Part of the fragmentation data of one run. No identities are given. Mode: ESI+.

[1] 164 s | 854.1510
217.036|12
321.027|10
450.853|7
479.168|5
483.323|13
507.592|5
568.919|11
573.161|6
583.877|5
588.140|10
590.743|7
607.079|6
644.009|100
644.938|5
645.015|6
646.030|6
649.766|7
687.009|9
696.062|7
702.931|6
713.944|6
715.953|6
719.936|10
738.136|9
743.181|5
744.061|6
793.142|6
798.585|6

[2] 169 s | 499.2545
110.066|20
123.114|20
127.858|12
181.092|17
183.004|15
199.105|16
213.126|13
217.121|100
218.121|31
264.121|11
266.202|11
283.127|12
293.202|9
296.157|12
302.168|14
311.197|13
314.168|78
315.150|14
315.172|17
322.211|13
342.674|21
346.147|34
363.178|11
446.217|25
453.192|13
474.212|82
475.175|13
475.210|23

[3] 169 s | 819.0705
167.054|16
188.043|13
198.050|74
199.062|15
320.155|12
339.146|19
379.142|9
385.039|13
399.094|15
426.111|7
460.666|9
492.417|10
514.930|13
597.102|12
602.043|13
623.031|12
626.623|8
644.022|100
645.039|10
648.773|6
653.066|13
669.359|7
698.994|12
699.955|11
708.518|15
721.183|12
728.961|15
779.020|9

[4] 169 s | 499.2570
155.094|22
156.087|13
167.159|14
191.077|19
195.102|12
217.117|100
218.111|17
227.100|10
266.122|21
296.084|14
296.160|12
300.139|13
314.151|27
314.175|25
318.147|12
329.201|10
346.151|21
347.158|11
363.186|26
364.192|13
365.190|10
394.161|11
436.268|12
446.218|28
457.203|11
474.211|98
475.185|13
475.216|24

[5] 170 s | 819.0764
162.044|8
197.123|6
198.053|48
199.064|8
200.064|10
215.039|9
253.068|9
332.893|4
408.764|6
424.058|7
432.692|6
509.529|6
552.796|4
583.040|6
595.490|4
622.030|5
623.028|5
638.555|5
642.700|4
643.823|4
644.012|100
645.019|18
645.990|5
648.560|4
652.411|4
668.223|10
752.005|5
757.960|4

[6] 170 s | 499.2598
155.092|12
191.081|20
194.129|13
196.119|9
217.117|100
235.122|9
243.101|9
252.148|16
269.178|12
272.127|12
274.100|10
278.145|9
291.083|10
293.021|10
296.152|9
314.176|51
328.156|12
343.171|9
346.159|33
351.118|13
362.916|11
363.174|26
399.114|9
408.676|11
411.198|13
448.271|15
474.211|79
475.214|23

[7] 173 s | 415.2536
123.109|8
123.121|14
124.992|13
133.085|31
134.084|12
162.068|10
175.073|11
177.111|34
202.064|9
202.106|42
204.765|4
216.123|100
217.141|8
218.121|14
227.082|5
233.123|14
255.064|8
268.194|12
300.171|12
334.790|11
351.402|7
399.092|7

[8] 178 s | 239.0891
136.020|10
165.974|59
166.985|100
167.955|8
167.979|22
168.088|11
168.993|12
170.010|5
191.991|18
193.133|15
197.096|13
209.107|10
209.996|17
212.000|7
219.992|40
239.085|11

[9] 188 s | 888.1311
212.904|7
221.092|9
232.094|7
264.130|9
267.109|61
268.125|12
300.958|10
309.969|6
418.185|7
420.916|6
431.041|8
467.925|9
547.808|11
548.425|6
579.951|8
580.135|9
622.021|12
629.187|8
642.107|8
642.390|17
644.008|100
644.149|8
645.020|9
655.586|7
705.989|7
852.918|6
885.349|8
885.443|5

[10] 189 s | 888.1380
267.113|34
269.142|13
285.115|14
436.089|9
437.766|8
468.841|8
515.112|7
522.052|6
539.535|7
540.040|5
549.078|6
552.482|17
563.156|7
602.011|7
642.882|9
644.014|100
645.010|39
693.178|7
694.112|8
695.968|10
697.943|7
698.070|7
705.894|11
713.980|11
739.345|14
851.184|6

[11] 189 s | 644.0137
131.954|14
189.009|15
189.057|13
247.978|15
282.195|13
285.052|14
292.929|16
312.930|17
336.932|16
394.108|15
458.218|18
458.856|11
458.907|14
465.237|14
482.138|12
533.967|17
542.003|13
582.015|20
599.895|12
599.953|12
602.025|90
603.024|18
617.980|11
622.019|29
637.993|14
638.997|11
639.979|18
644.007|100

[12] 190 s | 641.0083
213.869|6
231.087|6
296.052|7
368.143|7
384.931|9
399.130|14
423.156|6
455.990|6
477.987|9
479.987|6
497.173|6
498.246|6
503.057|9
520.870|7
529.207|7
540.035|5
545.088|5
556.065|8
570.252|7
570.314|14
583.038|7
590.320|9
601.695|7
602.017|100
602.094|8
603.013|22
637.967|8
641.016|38

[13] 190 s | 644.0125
170.081|14
185.195|10
297.993|11
309.897|12
387.958|16
394.785|9
433.995|9
442.857|10
473.083|11
478.997|11
518.042|11
537.999|10
540.032|9
553.508|12
561.980|12
577.928|10
582.017|24
582.050|17
585.076|13
602.012|100
603.025|22
603.064|16
619.940|11
619.999|12
622.072|14
639.955|16
640.972|11
641.021|10

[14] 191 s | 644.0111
102.093|22
185.120|14
283.032|17
289.010|19
290.924|14
290.964|28
363.153|15
393.964|15
393.998|16
400.121|15
423.932|16
456.008|14
459.987|15
494.174|14
518.990|16
520.002|15
540.024|14
541.977|15
550.972|16
582.020|21
602.021|90
602.045|100
602.260|17
603.038|30
604.033|20
619.994|20
638.974|14
639.982|21

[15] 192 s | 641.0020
170.852|14
302.219|22
317.993|16
319.050|10
336.946|19
343.980|16
369.966|13
386.118|17
435.979|11
448.741|19
457.973|11
458.985|12
479.983|13
491.241|10
521.996|13
539.977|15
561.997|16
571.115|10
572.828|12
575.215|11
601.885|15
602.015|100
602.375|23
603.010|13
622.088|10
630.997|13
637.941|19
639.202|12

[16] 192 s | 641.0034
235.152|7
266.056|7
277.026|7
295.106|5
336.942|6
354.200|4
410.882|4
415.984|5
417.014|5
418.003|6
428.988|5
431.816|4
455.973|10
456.012|5
519.235|5
538.003|8
539.989|14
563.115|7
570.318|5
582.018|10
600.531|5
602.030|100
602.214|4
603.033|13
605.010|7
606.147|4
606.481|5
607.120|5

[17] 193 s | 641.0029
127.977|9
159.103|12
230.128|6
247.116|14
330.170|9
340.006|15
358.935|11
464.086|9
477.957|8
518.001|20
518.155|8
520.030|9
522.006|6
528.286|9
537.975|10
538.995|11
539.298|7
540.016|22
566.901|6
579.976|7
594.042|16
596.799|14
600.703|14
602.032|100
603.019|17
603.081|9
622.010|20
623.062|6

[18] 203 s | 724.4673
133.089|31
135.104|12
170.112|10
175.114|14
177.080|11
177.116|34
221.125|9
221.141|14
240.072|12
254.033|11
284.168|14
316.024|17
387.225|10
389.025|11
390.996|10
394.213|12
415.254|10
458.980|9
465.930|9
518.000|9
520.986|13
550.898|11
561.995|11
602.013|9
612.267|11
663.972|13
680.369|12
724.478|100

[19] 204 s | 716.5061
216.119|29
295.023|23
312.982|16
318.875|16
372.778|15
373.983|14
405.862|16
434.462|15
440.985|18
446.063|16
454.441|15
464.009|14
487.976|17
515.519|13
526.935|13
539.539|23
540.005|17
548.295|27
602.020|100
602.126|17
603.046|25
641.003|14
641.517|36
659.962|13
679.975|36
697.993|49
699.028|14
713.450|18

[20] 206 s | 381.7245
133.088|100
144.081|19
166.098|35
177.109|33
189.035|20
199.103|17
202.104|19
218.084|23
221.138|28
235.241|23
240.116|40
262.117|14
277.092|23
283.171|26
287.148|19
296.130|16
299.102|16
306.154|21
310.989|21
313.203|15
321.088|14
357.196|19
359.200|15
359.688|31
374.825|21

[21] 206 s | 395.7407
133.085|100
141.066|75
189.960|45
221.151|34
222.917|28
244.127|53
263.069|77
337.101|49
356.991|58
382.182|47

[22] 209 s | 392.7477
102.068|15
113.015|12
113.117|12
116.980|10
117.091|11
131.067|8
133.087|100
134.088|20
146.100|15
158.011|9
172.989|14
177.103|14
177.132|10
197.130|12
201.147|12
204.044|8
221.138|30
263.072|10
265.168|9
266.060|11
313.989|12
318.165|9
325.160|10
329.001|10
331.157|12
348.162|10
371.197|9
391.106|9

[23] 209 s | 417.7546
131.073|49
133.077|87
134.092|100
177.105|47
179.127|64
187.101|58
214.121|47
229.163|65
231.051|52
246.913|43
256.065|37
277.091|44
292.132|29
300.003|70
355.124|60
364.143|58
375.266|18
378.058|18
383.277|43

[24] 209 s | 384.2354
102.066|19
111.078|18
115.077|21
133.084|100
134.088|11
159.036|13
177.116|58
202.104|7
217.078|10
221.139|18
240.908|12
267.156|11
269.120|10
298.983|15
299.097|20
321.127|18
321.195|14
323.222|8
331.240|15
337.158|10
341.908|10
384.230|7

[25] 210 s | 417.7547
123.114|61
165.023|69
166.839|33
167.995|95
172.965|56
193.196|65
204.117|78
221.098|81
222.100|60
237.213|43
239.890|53
244.975|55
250.094|57
283.074|56
293.082|70
298.907|56
302.110|66
311.021|44
314.841|100
324.120|75
370.172|52
395.089|96
401.216|74

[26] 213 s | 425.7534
133.080|39
144.072|72
155.020|50
177.106|54
179.119|30
217.001|26
217.103|40
220.935|47
221.134|100
232.053|29
236.283|29
265.173|27
267.046|24
283.171|36
303.139|28
313.046|32
315.159|33
323.221|33
331.232|33
334.946|39
371.222|31
387.021|29
391.185|45
393.208|45
404.097|25
408.084|24

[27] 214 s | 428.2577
99.982|10
102.064|14
111.080|12
124.079|55
133.080|100
133.116|9
137.062|15
146.087|10
177.104|24
217.106|13
218.145|11
237.094|12
243.004|8
245.136|9
265.167|9
266.104|8
267.045|9
268.129|9
269.112|9
277.094|16
324.112|11
341.040|9
366.074|8
379.210|11
403.209|10
411.264|8
415.985|10
426.730|12

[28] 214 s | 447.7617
125.081|9
133.087|100
134.083|10
144.076|15
166.128|16
174.069|11
177.109|72
221.143|18
240.140|10
250.147|13
261.134|11
305.128|9
331.179|11
348.164|11
365.155|18
375.214|9
376.201|9
425.201|14
425.250|9
435.277|11

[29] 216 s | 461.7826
107.055|56
122.056|44
133.084|35
177.106|100
188.095|45
267.106|19
298.974|35
305.085|34
310.106|17
323.216|18
395.200|23
420.178|22
425.154|41
436.201|40
448.172|36

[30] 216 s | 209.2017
127.120|63
132.236|3
144.994|8
209.198|100

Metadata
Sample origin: Trachymyrmex septentrionalis fungus garden (with Leucoagaricus fungus)
MS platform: maXis
Sample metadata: setting: North Carolina (colony collection site); health: healthy; extract: dichloromethane-methanol 2:1; material: fungus garden; method: UPLC C18 reversed phase, maXis Q-TOF, ESI positive; latitude and longitude as deposited: 34.39 N, 79.00 W
Title: Fungus-growing T. septentrionalis Gardens Extracts LC-MS/MS
